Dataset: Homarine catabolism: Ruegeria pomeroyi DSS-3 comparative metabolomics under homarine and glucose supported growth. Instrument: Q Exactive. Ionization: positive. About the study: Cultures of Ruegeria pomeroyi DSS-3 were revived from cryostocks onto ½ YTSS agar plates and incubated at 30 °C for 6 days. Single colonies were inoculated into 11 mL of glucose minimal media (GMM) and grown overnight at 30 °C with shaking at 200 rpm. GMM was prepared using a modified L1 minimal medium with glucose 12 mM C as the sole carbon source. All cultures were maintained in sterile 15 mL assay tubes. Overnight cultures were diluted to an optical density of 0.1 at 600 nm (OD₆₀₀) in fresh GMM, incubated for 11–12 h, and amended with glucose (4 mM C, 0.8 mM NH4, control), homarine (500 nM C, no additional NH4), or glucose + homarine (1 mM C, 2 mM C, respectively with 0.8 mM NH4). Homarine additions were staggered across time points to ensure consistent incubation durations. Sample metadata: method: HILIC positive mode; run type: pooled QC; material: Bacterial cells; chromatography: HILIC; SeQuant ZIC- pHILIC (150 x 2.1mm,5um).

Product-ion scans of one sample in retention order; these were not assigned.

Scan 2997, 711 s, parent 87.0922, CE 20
72.922 56
72.924 37
72.956 45
72.985 35
87.092 100

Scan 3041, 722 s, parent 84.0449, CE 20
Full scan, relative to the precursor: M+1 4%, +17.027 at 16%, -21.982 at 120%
54.999 3
56.050 25
58.078 3
73.038 3
84.045 100

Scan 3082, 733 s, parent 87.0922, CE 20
54.967 43
57.085 40
66.960 44
87.092 100

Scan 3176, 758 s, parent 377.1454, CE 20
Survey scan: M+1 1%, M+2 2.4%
209.073 2
215.487 2
377.145 100

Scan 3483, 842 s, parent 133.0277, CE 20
60.365 73
61.306 79
65.737 86
72.763 90
100.161 79
123.923 100

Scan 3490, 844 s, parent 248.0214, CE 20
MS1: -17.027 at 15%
57.963 24
60.928 20
87.071 21
123.855 25
133.028 100
224.284 28

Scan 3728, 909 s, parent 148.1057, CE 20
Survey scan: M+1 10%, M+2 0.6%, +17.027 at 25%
120.089 1
121.095 1
146.092 1
148.106 100

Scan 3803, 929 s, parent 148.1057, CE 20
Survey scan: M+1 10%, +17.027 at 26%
120.089 1
121.095 1
148.106 100

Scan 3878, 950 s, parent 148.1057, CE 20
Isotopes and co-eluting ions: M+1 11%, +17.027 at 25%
120.089 1
121.095 2
148.106 100

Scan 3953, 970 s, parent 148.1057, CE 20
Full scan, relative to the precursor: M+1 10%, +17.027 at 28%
120.089 1
121.095 1
148.106 100

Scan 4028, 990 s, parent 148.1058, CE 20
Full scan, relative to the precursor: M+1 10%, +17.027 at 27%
120.089 1
121.095 1
148.106 100

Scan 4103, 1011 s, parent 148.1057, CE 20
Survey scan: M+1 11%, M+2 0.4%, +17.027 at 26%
120.089 1
121.095 1
148.106 100

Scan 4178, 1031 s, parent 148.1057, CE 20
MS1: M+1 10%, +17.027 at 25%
120.089 1
121.095 1
148.106 100

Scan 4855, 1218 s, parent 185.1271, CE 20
64.051 24
75.076 11
77.092 1
120.095 2
122.085 21
122.111 1
138.105 7
152.981 1
167.104 11
167.117 2
185.127 100

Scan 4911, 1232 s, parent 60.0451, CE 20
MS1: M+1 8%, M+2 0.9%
60.045 100
60.058 13
60.064 40

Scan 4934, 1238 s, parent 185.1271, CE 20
64.051 25
75.076 13
77.092 1
120.095 2
122.085 21
122.111 1
138.105 8
167.104 11
167.116 3
185.127 100

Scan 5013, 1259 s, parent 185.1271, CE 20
64.051 25
75.076 11
77.092 1
120.095 2
122.085 19
122.111 1
138.105 8
167.104 10
167.116 2
185.127 100

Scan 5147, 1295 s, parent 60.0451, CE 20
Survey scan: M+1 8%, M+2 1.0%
60.045 100
60.064 33

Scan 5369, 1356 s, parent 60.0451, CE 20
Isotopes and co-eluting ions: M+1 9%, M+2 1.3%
60.045 100
60.064 30

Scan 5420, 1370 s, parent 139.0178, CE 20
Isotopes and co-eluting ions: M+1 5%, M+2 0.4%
56.966 29
69.922 21
97.992 97
112.876 21
116.002 100
123.873 23

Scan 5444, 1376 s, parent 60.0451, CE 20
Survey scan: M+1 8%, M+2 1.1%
60.045 100
60.064 25

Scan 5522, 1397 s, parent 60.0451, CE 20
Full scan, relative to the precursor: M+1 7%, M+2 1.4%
60.045 100
60.064 18

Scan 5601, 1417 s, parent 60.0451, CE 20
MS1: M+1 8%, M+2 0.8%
60.045 100
60.067 1

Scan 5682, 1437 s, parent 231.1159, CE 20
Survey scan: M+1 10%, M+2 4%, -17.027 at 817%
59.953 28
61.992 30
133.111 27
158.027 27
185.995 30
214.089 44
216.224 29
217.983 74
217.996 100

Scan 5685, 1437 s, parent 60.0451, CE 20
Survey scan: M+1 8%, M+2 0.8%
60.045 100

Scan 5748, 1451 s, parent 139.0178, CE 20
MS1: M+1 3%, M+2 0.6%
54.940 9
56.965 12
58.926 10
65.918 12
80.076 11
97.992 100
116.002 87
122.071 11
134.012 27

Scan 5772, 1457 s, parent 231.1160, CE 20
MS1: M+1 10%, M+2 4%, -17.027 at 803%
82.035 27
129.845 26
149.164 26
158.027 36
214.090 71
217.983 76
217.998 100

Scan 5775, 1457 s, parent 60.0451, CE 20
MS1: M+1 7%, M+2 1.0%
60.045 100

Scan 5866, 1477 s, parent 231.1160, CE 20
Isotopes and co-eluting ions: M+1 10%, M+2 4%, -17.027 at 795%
62.044 17
113.073 22
158.027 20
169.984 18
183.836 21
210.757 20
214.089 31
217.987 100
218.002 42

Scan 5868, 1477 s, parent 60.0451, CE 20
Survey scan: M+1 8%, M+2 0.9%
60.045 100

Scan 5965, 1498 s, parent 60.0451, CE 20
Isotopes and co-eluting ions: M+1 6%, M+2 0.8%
60.045 100
